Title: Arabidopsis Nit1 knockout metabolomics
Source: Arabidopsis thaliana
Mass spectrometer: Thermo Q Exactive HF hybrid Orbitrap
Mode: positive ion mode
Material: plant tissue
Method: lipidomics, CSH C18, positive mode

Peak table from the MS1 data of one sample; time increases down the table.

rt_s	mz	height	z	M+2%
296	903.5643	1.8e6	1	-
296	748.6123	1.5e6	1	-
296	728.5243	1.4e6	-	-
296	572.5255	9.7e5	1	-
296	972.6630	8.4e5	1	-
296	813.5507	7.8e5	1	-
296	547.4730	5.7e5	-	-
296	629.5154	5.4e5	-	-
296	836.6341	5.1e5	-	-
296	752.5462	1.6e6	1	-
296	775.5345	8.3e5	1	-
296	740.5208	6.1e5	-	-
296	770.0611	1.4e6	-	-
297	563.5040	1.7e6	1	-
297	124.9999	9.2e5	-	-
298	741.4082	1.1e6	-	-
298	759.1973	1.1e6	-	-
298	776.3387	9.5e5	-	-
298	734.7411	6.1e5	-	-
298	184.0736	3.8e6	-	-
298	311.2584	2.8e6	-	-
298	764.3667	7.7e5	-	-
299	190.1404	2.9e6	-	-
299	233.6646	1.0e6	-	-
299	233.9089	8.1e5	-	-
299	593.5153	2.4e6	1	-
299	304.2135	2.2e6	-	-
299	233.6576	1.6e6	-	-
299	215.0880	7.6e5	-	-
300	233.9150	5.6e5	-	-
300	574.4918	1.6e6	-	-
300	719.5921	1.5e6	-	-
300	263.2371	9.1e5	-	-
300	339.2898	2.4e6	1	-
300	309.2430	2.1e6	-	-
300	938.6601	7.5e5	-	-
301	747.6092	8.9e5	-	-
301	900.6332	7.9e5	-	-
301	791.5073	6.2e5	-	-
301	940.5154	6.2e5	-	-
301	141.0006	4.3e6	-	-
301	404.7786	1.5e6	2	-
302	335.2584	4.7e6	1	-
302	196.3937	4.7e6	-	-
302	573.4883	4.3e6	-	-
302	196.3995	2.9e6	-	-
302	536.1661	2.1e6	-	-
302	192.6412	2.1e6	-	-
302	923.5179	1.5e6	1	-
302	537.1664	1.3e6	1	-
302	784.1955	9.6e5	-	-
302	192.8921	9.4e5	-	-
302	939.5137	7.8e5	-	-
302	192.8973	6.0e5	-	-
302	753.5525	1.1e6	-	-
302	192.6468	1.1e6	-	-
302	383.3678	9.4e5	-	-
302	784.9902	6.7e5	-	-
302	261.2216	6.2e5	-	-
303	754.5392	1.7e6	1	-
303	720.5548	1.0e6	1	-
303	783.5752	6.9e5	-	-
303	608.5264	6.6e5	-	-
303	795.5775	6.4e5	-	-
303	840.6131	8.1e5	1	-
303	779.5679	6.0e5	-	-
304	599.5042	3.6e6	1	19
304	760.2021	3.2e6	1	48
304	909.5387	2.8e6	1	42
304	640.5882	2.7e6	1	-
304	199.1449	1.7e6	-	-
304	692.5145	1.4e6	-	-
304	444.4204	1.1e6	-	-
304	199.1508	1.1e6	-	-
304	825.7481	9.6e5	-	-
304	615.2455	9.0e5	-	-
304	778.5448	8.6e5	-	-
304	199.3958	7.6e5	-	-
304	887.5680	6.3e5	-	-
304	689.4957	5.6e5	-	-
304	199.4013	5.5e5	-	-
304	258.0980	6.0e5	-	-
304	219.0478	7.4e5	-	-
305	925.5330	3.2e6	1	34
305	903.5645	1.7e6	1	25
305	792.5757	1.7e6	-	-
305	603.5356	1.6e6	1	-
305	436.3429	6.7e5	-	-
305	233.1124	5.0e5	-	-
305	324.2173	2.8e6	-	-
305	824.6269	2.6e6	1	13
305	301.1411	9.9e5	-	-
305	905.5073	8.3e5	1	-
305	395.3677	7.7e5	1	-
305	796.5076	7.2e5	-	-
305	200.0741	6.3e5	-	-
305	616.2488	5.6e5	-	-
306	965.6189	1.4e6	1	-
306	817.5231	1.4e6	-	-
306	156.1133	9.3e5	-	-
306	823.6052	8.6e5	-	-
306	187.0618	6.8e5	-	-
306	744.5548	4.8e6	1	-
306	764.5331	5.1e5	-	-
307	738.5054	4.5e6	1	13
307	924.2704	1.7e6	1	80
307	586.4390	1.4e6	1	-
307	872.6391	1.3e6	1	-
307	478.3899	6.3e5	-	-
307	202.6470	5.1e5	-	-
308	179.1326	4.9e6	-	-
308	179.3782	3.5e6	-	-
308	717.4522	2.1e6	-	-
308	179.3833	2.1e6	-	-
308	803.6285	9.5e5	1	-
308	827.6000	9.4e5	-	-
308	179.6290	7.8e5	-	-
308	179.6338	5.2e5	-	-
309	554.5155	2.7e6	1	-
309	922.6440	8.2e5	-	-
310	196.3937	4.6e6	-	-
310	923.5180	4.0e6	1	37
310	196.3995	2.9e6	-	-
310	784.9839	1.1e6	-	-
310	184.0737	1.2e6	-	-
310	413.8021	1.2e6	-	-
310	896.5253	9.8e5	1	-
311	160.0759	9.5e5	-	-
311	214.1011	9.2e5	-	-
311	233.1124	5.2e5	-	-
311	556.5308	5.2e6	1	-
311	619.5303	5.0e6	1	15
311	756.5545	1.9e6	1	-
311	764.5226	1.9e6	1	-
311	392.7785	1.8e6	2	-
311	601.5191	1.6e6	1	-
311	643.5311	1.4e6	-	-
311	826.5969	1.4e6	-	-
311	341.3053	1.3e6	1	-
311	895.5228	1.2e6	-	-
311	185.6315	1.0e6	-	-
311	774.5928	7.8e5	-	-
311	968.6283	7.7e5	-	-
311	988.6898	6.3e5	-	-
311	854.6274	6.0e5	-	-
311	304.2082	5.9e5	-	-
311	689.4960	5.8e5	-	-
311	240.1615	5.7e5	-	-
312	214.1057	5.1e5	-	-
312	827.5645	2.2e6	1	-
312	894.6229	6.3e5	1	57
312	165.0913	6.1e5	-	-
312	580.4944	5.8e5	-	-
313	967.6251	3.1e6	-	-
313	986.6792	1.2e6	1	-
313	432.3892	1.1e6	-	-
313	800.6557	6.2e5	-	-
313	478.3901	6.1e5	-	-
313	816.6506	6.0e5	-	-
313	801.5499	5.9e5	-	-
313	892.6514	5.7e5	-	-
313	904.5684	5.2e5	-	-
313	991.6346	8.4e5	1	-
313	778.5952	8.0e5	-	-
314	214.1021	8.6e5	-	-
314	475.3787	6.5e5	-	-
315	749.5341	3.0e6	1	-
315	836.6381	1.6e6	1	-
315	227.1344	1.0e6	-	-
315	551.4255	5.7e5	1	-
315	850.6550	5.0e5	-	-
316	906.5163	5.1e6	-	-
316	226.8767	2.3e6	2	-
316	227.1272	1.6e6	2	-
316	226.8838	1.4e6	2	-
316	994.6291	2.0e6	1	32
316	1008.6460	7.1e5	1	35
316	209.0812	5.3e5	-	-
317	953.6170	3.5e6	1	23
317	771.5165	3.1e6	1	-
317	826.5961	1.2e6	1	-
317	921.5032	6.5e5	1	67
317	948.6625	2.4e6	1	21
317	794.5688	8.3e5	1	-
318	484.4519	2.0e6	1	-
318	214.1021	1.2e6	-	-
318	236.0742	1.1e6	-	-
318	953.5301	2.6e6	1	47
318	704.5234	2.4e6	1	11
318	575.5046	1.1e6	1	-
318	695.4649	1.1e6	1	-
318	214.0994	9.1e5	-	-
318	216.0951	8.4e5	-	-
318	673.4818	8.3e5	1	-
318	697.4811	6.2e5	-	-
319	718.5314	6.6e5	-	-
319	905.5804	5.4e6	1	19
319	812.6179	5.3e6	1	-
319	756.5544	4.6e6	1	-
319	690.5083	4.5e6	1	21
319	680.5990	4.4e6	1	16
319	751.5334	4.4e6	1	12
319	324.2174	4.1e6	1	-
319	606.5100	4.0e6	1	12
319	746.5770	3.8e6	1	10
319	714.5079	2.9e6	1	-
319	185.6314	2.6e6	-	-
319	888.6321	2.2e6	1	-
319	580.4944	2.2e6	1	-
319	301.1413	2.1e6	-	-
319	185.6368	1.9e6	-	-
319	163.1331	1.8e6	-	-
319	664.6042	1.7e6	1	-
319	759.5749	1.7e6	-	-
319	601.5189	1.7e6	1	-
319	688.4923	1.7e6	1	-
319	765.6182	1.5e6	1	26
319	712.4931	1.4e6	1	-
319	436.3426	1.4e6	1	-
319	745.5929	1.4e6	-	-
319	800.6555	1.2e6	1	-
319	185.8821	1.2e6	-	-
319	206.0896	1.0e6	-	-
319	852.6111	9.8e5	1	-
319	816.6512	9.8e5	1	-
319	769.4890	9.5e5	1	-
319	820.5835	9.5e5	1	-
319	866.5885	8.6e5	1	-
319	611.4656	8.3e5	-	-
319	185.8875	8.2e5	-	-
319	743.6207	8.0e5	-	-
319	933.5755	7.9e5	1	-
319	583.4155	7.9e5	1	-
319	747.6110	7.6e5	-	-
319	350.2548	7.6e5	1	-
319	792.5634	7.5e5	-	-
319	902.6485	6.7e5	-	-
319	551.4262	6.5e5	-	-
319	200.0740	6.5e5	-	-
319	930.6884	6.1e5	-	-
319	685.5547	6.1e5	1	-
319	191.0706	5.8e5	-	-
319	585.4511	5.7e5	-	-
319	569.4360	5.5e5	-	-
319	209.0811	5.5e5	-	-
319	993.6321	5.4e5	-	-
319	796.5935	5.3e5	-	-
319	730.5398	5.3e5	1	-
319	780.5538	5.3e5	1	-
319	601.4253	5.0e5	-	-
319	904.5693	5.0e5	-	-
319	810.5661	4.9e5	-	-
320	786.6013	5.1e6	1	-
320	813.5840	1.0e6	-	-
320	156.1134	9.5e5	-	-
320	187.0619	8.0e5	-	-
320	605.5500	5.8e5	1	-
320	187.0578	5.8e5	-	-
320	605.5161	5.7e5	-	-
320	258.0980	5.4e5	-	-
321	445.3684	2.1e6	1	-
322	406.7943	2.0e6	2	-
322	812.5809	1.7e6	-	-
322	478.3901	6.6e5	1	-
322	484.4522	1.9e6	1	-
323	236.1680	1.8e6	1	-
323	551.5045	1.3e6	1	-
323	815.5656	1.3e6	1	16
324	423.3992	1.2e6	1	-
324	214.0804	1.1e6	-	-
324	692.6370	7.2e5	1	-
324	740.5486	6.9e5	1	-
324	522.5982	2.6e6	1	8
324	660.5587	2.5e6	1	12
324	629.5669	2.5e6	-	-
324	810.6097	2.0e6	1	-
324	630.5702	1.7e6	-	-
324	567.4207	1.0e6	1	-
324	669.5600	7.8e5	1	-
324	659.5372	6.2e5	-	-
325	615.4993	1.7e6	1	-
325	538.5204	1.2e6	1	-
325	784.5486	5.2e6	1	14
325	788.6265	4.3e6	1	13
325	773.5320	1.4e6	-	-
325	626.5728	5.6e5	1	-
325	489.3945	8.3e5	-	-
325	931.5596	6.2e5	1	-
326	190.1486	4.3e6	-	-
326	190.3937	3.1e6	-	-
326	190.3993	1.9e6	-	-
326	814.6426	1.9e6	1	-
326	184.0736	1.1e6	-	-
326	760.2063	6.6e5	2	-
326	774.5357	6.4e5	-	-
326	772.0779	5.3e5	-	-
326	786.8867	5.0e5	-	-
327	311.2584	4.5e6	1	5
327	577.5201	3.0e6	1	-
327	304.2134	8.3e5	-	-
327	593.5149	4.3e6	1	19
327	755.5676	9.0e5	-	-
327	193.1507	8.7e5	-	-
327	263.2372	6.2e5	-	-
327	754.8585	5.5e5	-	-
328	337.2741	4.7e6	1	-
328	800.6254	3.5e6	1	-
328	193.1450	1.4e6	-	-
328	193.3959	6.5e5	-	-
329	756.5541	2.2e6	1	-
329	512.4834	2.2e6	1	-
329	793.5236	8.1e5	1	20
329	824.6191	5.6e5	-	-
330	1194.8197	4.9e6	1	34
330	808.5844	2.1e6	1	-
330	301.1412	1.3e6	1	-
330	854.5910	5.9e5	-	-
331	680.5993	7.0e5	1	-
331	556.5308	3.6e6	1	7
331	366.2644	1.5e6	1	-
331	214.0804	1.3e6	-	-
331	864.2687	6.0e5	1	58
331	436.3426	5.8e5	1	-
331	885.5543	2.5e6	1	-
331	834.2212	1.4e6	1	-
331	619.5305	1.2e6	1	7
331	594.5105	1.1e6	1	-
331	837.2201	6.0e5	1	-
331	478.3901	5.6e5	1	-
331	209.0811	5.3e5	-	-
331	325.2210	5.2e5	-	-
332	929.5047	2.1e6	1	39
332	826.6411	9.7e5	1	-
332	601.5193	8.8e5	1	-
332	906.5171	8.8e5	-	-
332	226.8766	6.2e5	2	-
332	629.2258	5.1e5	1	-
332	868.6890	5.0e5	-	-
333	494.5666	1.6e6	1	-
333	692.5230	8.5e5	-	-
333	810.6252	8.5e5	1	-
333	887.5641	7.5e5	1	-
334	552.4332	2.2e6	1	11
334	840.6566	1.1e6	1	-
334	809.0851	1.3e6	1	-
335	196.6527	4.0e6	2	-
335	196.8975	2.9e6	-	-
335	797.5918	2.2e6	-	-
335	196.9034	1.8e6	-	-
335	184.0736	1.1e6	-	-
335	792.6903	6.6e5	-	-
335	1191.3911	5.9e5	-	-
335	786.2091	5.7e5	-	-
335	824.5567	5.0e5	1	-
335	814.2467	5.5e5	-	-
336	214.1020	1.2e6	-	-
336	798.0945	2.0e6	-	-
336	760.3304	7.5e5	-	-
336	337.2743	6.1e5	-	-
336	341.3056	6.1e5	-	-
336	787.0107	5.7e5	-	-
337	824.6262	5.7e5	-	-
337	603.5355	5.1e5	1	-
337	902.6489	2.5e6	1	17
338	740.5202	1.4e6	1	-
339	834.2210	3.9e6	1	63
339	668.6198	3.7e6	1	10
339	998.2903	1.4e6	1	85
339	834.5999	1.2e6	1	15
339	436.3427	8.4e5	1	-
339	478.3900	7.4e5	-	-
339	765.5507	7.3e5	-	-
339	868.6442	6.7e5	1	-
339	838.5582	6.4e5	1	-
339	209.0811	5.7e5	-	-
339	800.6564	4.7e6	1	19
339	611.5561	2.6e6	1	12
339	619.5305	1.4e6	1	-
339	805.6122	1.0e6	1	-
339	610.1852	7.7e5	1	33
339	826.6395	7.1e5	1	-
339	828.6882	6.9e5	1	11
339	819.5396	6.6e5	-	-
340	414.3734	5.4e5	1	-
340	131.1626	1.4e6	-	-
340	214.0804	1.4e6	-	-
341	629.5668	2.1e6	1	11
341	300.1450	1.1e6	-	-
341	664.6037	1.1e6	1	21
341	692.6368	6.4e5	1	-
341	669.5596	1.0e6	1	14
341	929.6177	1.0e6	1	-
341	413.2667	8.5e5	1	-
341	900.6702	5.3e5	1	-
341	622.5412	5.0e5	1	-
341	656.5835	4.9e5	1	-
342	325.2210	6.5e5	-	-
342	302.1450	6.3e5	-	-
342	187.0619	8.9e5	-	-
343	905.5803	1.5e6	1	18
